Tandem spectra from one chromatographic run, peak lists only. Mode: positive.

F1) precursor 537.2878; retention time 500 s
**60-100%** 537.287
**25-60%** 509.291
**5-25%** 311.193 / 437.268 / 510.298
**0-5%** 449.227 / 457.342 / 495.315 / 508.247

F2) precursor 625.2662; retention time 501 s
**60-100%** 622.029
**5-25%** 540.006 / 623.032 / 625.264

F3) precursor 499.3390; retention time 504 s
**60-100%** 499.340
**5-25%** 372.215
**0-5%** 89.025 / 133.086 / 163.149 / 218.117 / 283.173 / 373.212 / 484.308 / 497.331 / 497.359

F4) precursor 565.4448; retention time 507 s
**60-100%** 565.444
**5-25%** 293.208 / 295.225
**0-5%** 294.213 / 296.228

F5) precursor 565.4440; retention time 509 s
**60-100%** 565.444
**5-25%** 293.208 / 295.224
**0-5%** 95.086 / 294.213 / 296.227 / 562.417 / 562.487 / 563.266 / 563.430 / 563.486

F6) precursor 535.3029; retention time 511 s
**60-100%** 535.304
**5-25%** 533.349
**0-5%** 69.072 / 282.282 / 479.257 / 491.314 / 509.294 / 520.281

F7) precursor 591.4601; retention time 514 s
**60-100%** 591.460
**5-25%** 293.209 / 321.240
**0-5%** 294.213 / 322.246

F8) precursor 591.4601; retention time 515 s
**60-100%** 591.460
**5-25%** 293.208 / 321.240
**0-5%** 294.212 / 322.243 / 533.260

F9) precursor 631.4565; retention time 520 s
**60-100%** 631.454
**5-25%** 319.221 / 333.202 / 335.218 / 336.225 / 337.199 / 361.235 / 613.416 / 629.441
**0-5%** 337.237

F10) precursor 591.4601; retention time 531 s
**60-100%** 589.445 / 591.460
**25-60%** 319.225
**5-25%** 293.208 / 295.223 / 306.277 / 320.226 / 321.239 / 533.255
**0-5%** 133.101 / 291.190 / 322.241

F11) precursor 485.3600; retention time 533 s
**60-100%** 485.359
**25-60%** 483.347
**5-25%** 190.088

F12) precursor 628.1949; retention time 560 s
**60-100%** 355.069
**25-60%** 223.063 / 285.010 / 299.061 / 356.070
**5-25%** 73.048 / 149.045 / 167.054 / 207.033 / 224.064 / 225.042 / 266.998 / 281.050 / 286.011 / 287.008 / 297.083 / 300.061 / 301.059 / 341.016 / 357.068 / 359.029 / 360.028 / 371.101 / 372.100 / 429.088
**0-5%** 358.071 / 373.093

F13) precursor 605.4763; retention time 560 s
**60-100%** 605.475
**5-25%** 307.224 / 321.239
**0-5%** 87.045 / 308.227 / 322.240 / 603.410

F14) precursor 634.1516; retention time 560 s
**60-100%** 357.066 / 634.152
**25-60%** 223.064 / 224.065 / 225.061 / 301.061 / 358.069
**5-25%** 149.048 / 226.062 / 227.041 / 268.994 / 283.049 / 284.049 / 285.013 / 286.010 / 287.011 / 288.006 / 299.062 / 300.063 / 302.061 / 355.070 / 356.075 / 359.064 / 361.029 / 362.025 / 372.103 / 373.099 / 374.103

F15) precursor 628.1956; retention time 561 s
**60-100%** 223.063 / 355.069
**25-60%** 225.042 / 285.009 / 299.062 / 356.070
**5-25%** 73.047 / 91.058 / 149.044 / 167.055 / 207.032 / 224.064 / 226.043 / 266.998 / 281.049 / 286.008 / 287.006 / 297.084 / 300.061 / 301.060 / 341.017 / 357.069 / 358.068 / 359.028 / 360.029 / 371.098 / 372.103 / 429.087

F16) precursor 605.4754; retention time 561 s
**60-100%** 605.474
**5-25%** 307.224 / 321.239 / 603.405
**0-5%** 308.223 / 322.245 / 547.266

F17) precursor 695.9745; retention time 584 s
**60-100%** 87.044
**5-25%** 175.134 / 675.449 / 675.944 / 693.433

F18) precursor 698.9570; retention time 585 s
**60-100%** 698.954
**25-60%** 87.045
**5-25%** 675.449

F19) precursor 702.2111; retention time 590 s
**60-100%** 355.069
**25-60%** 223.064 / 285.006 / 299.063 / 356.070 / 359.028 / 698.958 / 699.456
**5-25%** 73.048 / 149.043 / 167.057 / 224.063 / 225.044 / 266.999 / 281.050 / 286.011 / 297.081 / 300.067 / 357.066 / 360.025 / 361.025 / 371.102 / 372.103 / 373.079 / 429.091 / 430.086 / 445.114 / 698.454

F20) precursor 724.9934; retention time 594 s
**60-100%** 87.044
**25-60%** 341.192
**5-25%** 99.083 / 203.129 / 261.172 / 704.470 / 704.968 / 722.471

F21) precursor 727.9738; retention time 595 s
**60-100%** 727.974
**25-60%** 87.044
**5-25%** 203.128 / 704.472
**0-5%** 704.966

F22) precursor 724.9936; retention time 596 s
**60-100%** 87.044
**25-60%** 203.127
**5-25%** 704.467

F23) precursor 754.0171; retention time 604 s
**60-100%** 87.045
**25-60%** 203.129
**5-25%** 117.094 / 145.086 / 261.168 / 751.483

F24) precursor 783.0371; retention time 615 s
**60-100%** 87.045
**25-60%** 203.127
**5-25%** 117.091 / 233.175 / 261.172 / 591.372 / 781.189

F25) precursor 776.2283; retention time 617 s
**60-100%** 355.070
**25-60%** 223.063 / 299.063 / 371.102
**5-25%** 73.048 / 87.044 / 149.045 / 167.056 / 224.065 / 225.044 / 266.997 / 281.051 / 282.053 / 285.007 / 297.083 / 300.059 / 301.055 / 341.021 / 356.072 / 357.068 / 359.028 / 360.030 / 361.021 / 372.102 / 373.096 / 415.038 / 429.087 / 430.093

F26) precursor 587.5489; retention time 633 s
**60-100%** 587.549
**0-5%** 90.978

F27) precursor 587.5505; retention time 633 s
**60-100%** 587.549
**0-5%** 216.922

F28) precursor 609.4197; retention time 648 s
**60-100%** 609.413
**5-25%** 117.091 / 158.963 / 175.132 / 313.195

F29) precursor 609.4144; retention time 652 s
**60-100%** 609.413
**5-25%** 90.976 / 158.964 / 447.294
**0-5%** 87.046

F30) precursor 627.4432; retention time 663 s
**60-100%** 90.978 / 158.962
**25-60%** 117.091 / 163.002 / 216.920 / 226.951 / 355.069 / 429.283 / 624.035 / 625.309
**5-25%** 157.104 / 186.122 / 313.199 / 389.261 / 621.415 / 624.433 / 624.938

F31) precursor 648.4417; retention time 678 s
**60-100%** 648.443
**5-25%** 90.976 / 106.950 / 158.963 / 162.996 / 226.955 / 243.940 / 389.257 / 621.426 / 646.429 / 646.931
**0-5%** 117.094 / 409.277 / 438.286 / 505.336 / 563.383

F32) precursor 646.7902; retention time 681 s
**60-100%** 226.950 / 389.251 / 438.295
**25-60%** 90.977 / 117.091 / 158.968 / 175.131 / 233.175 / 331.207 / 380.245 / 447.293 / 467.307 / 496.829 / 563.372 / 621.426

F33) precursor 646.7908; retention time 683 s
**60-100%** 117.090 / 158.963 / 233.172 / 447.294 / 563.372
**25-60%** 186.123 / 331.213 / 371.253 / 389.247 / 496.330

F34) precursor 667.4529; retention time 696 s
**60-100%** 226.951 / 667.456
**25-60%** 158.964
**5-25%** 90.978 / 117.092 / 162.995 / 175.132 / 294.932 / 409.766 / 447.292 / 664.436

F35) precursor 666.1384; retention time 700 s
**60-100%** 226.951
**25-60%** 117.090 / 158.964
**5-25%** 87.047 / 90.977 / 107.964 / 157.105 / 175.133 / 186.126 / 233.174 / 351.226 / 380.253 / 389.244 / 438.288 / 447.294 / 467.309 / 467.806 / 496.320 / 505.336 / 525.361 / 561.375 / 563.377 / 621.424 / 661.453 / 663.423

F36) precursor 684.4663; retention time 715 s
**60-100%** 158.963 / 226.952
**25-60%** 87.044 / 175.035 / 175.954 / 216.923 / 243.938 / 423.266 / 475.292 / 682.455 / 684.462

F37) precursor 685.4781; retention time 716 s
**60-100%** 87.046 / 158.964 / 226.953
**25-60%** 157.099 / 243.942 / 311.008 / 429.282 / 667.784

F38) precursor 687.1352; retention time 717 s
**60-100%** 687.138
**5-25%** 81.033 / 87.044 / 117.090 / 158.963 / 226.949 / 389.256 / 496.328 / 685.440
**0-5%** 233.180 / 255.154 / 351.229 / 409.262 / 564.386 / 670.782 / 679.476

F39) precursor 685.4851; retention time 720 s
**60-100%** 158.965 / 175.134 / 186.120 / 226.949 / 243.940 / 351.225 / 389.251 / 505.333 / 563.387 / 683.458
**25-60%** 87.046 / 108.088 / 115.076 / 117.089 / 203.128 / 438.287 / 467.314 / 621.429 / 671.119 / 679.465

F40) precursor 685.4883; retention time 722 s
**60-100%** 117.090 / 158.965 / 226.952
**25-60%** 87.044 / 90.977 / 163.000 / 380.247 / 438.297 / 438.792 / 447.290 / 467.321 / 467.812 / 496.338 / 496.829 / 505.341 / 506.334 / 525.348 / 563.383 / 621.415 / 679.455 / 683.440
**5-25%** 175.035 / 175.131 / 448.298 / 554.371 / 680.469

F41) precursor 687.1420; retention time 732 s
**60-100%** 687.137
**5-25%** 117.090 / 158.964 / 186.125 / 216.925 / 226.952 / 389.249 / 409.271 / 438.292 / 447.288
**0-5%** 90.979 / 157.102 / 218.918 / 331.213 / 351.231 / 380.242 / 409.770 / 467.309 / 467.814 / 496.333 / 525.346 / 563.379 / 621.418 / 680.456

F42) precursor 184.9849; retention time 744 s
**60-100%** 97.969 / 116.972
**25-60%** 113.963 / 126.967
**5-25%** 101.949 / 102.957 / 115.979 / 117.978 / 118.942 / 118.967 / 119.975 / 127.975 / 128.938 / 128.963 / 131.974 / 136.953 / 141.959
**0-5%** 55.938 / 114.963 / 159.969

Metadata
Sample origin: Mus musculus
MS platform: maXis
Study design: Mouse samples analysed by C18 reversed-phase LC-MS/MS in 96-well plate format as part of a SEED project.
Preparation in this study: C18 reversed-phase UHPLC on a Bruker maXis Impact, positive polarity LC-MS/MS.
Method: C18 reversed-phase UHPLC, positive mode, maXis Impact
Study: SEED - select analysis files
Keywords: SEED
MassIVE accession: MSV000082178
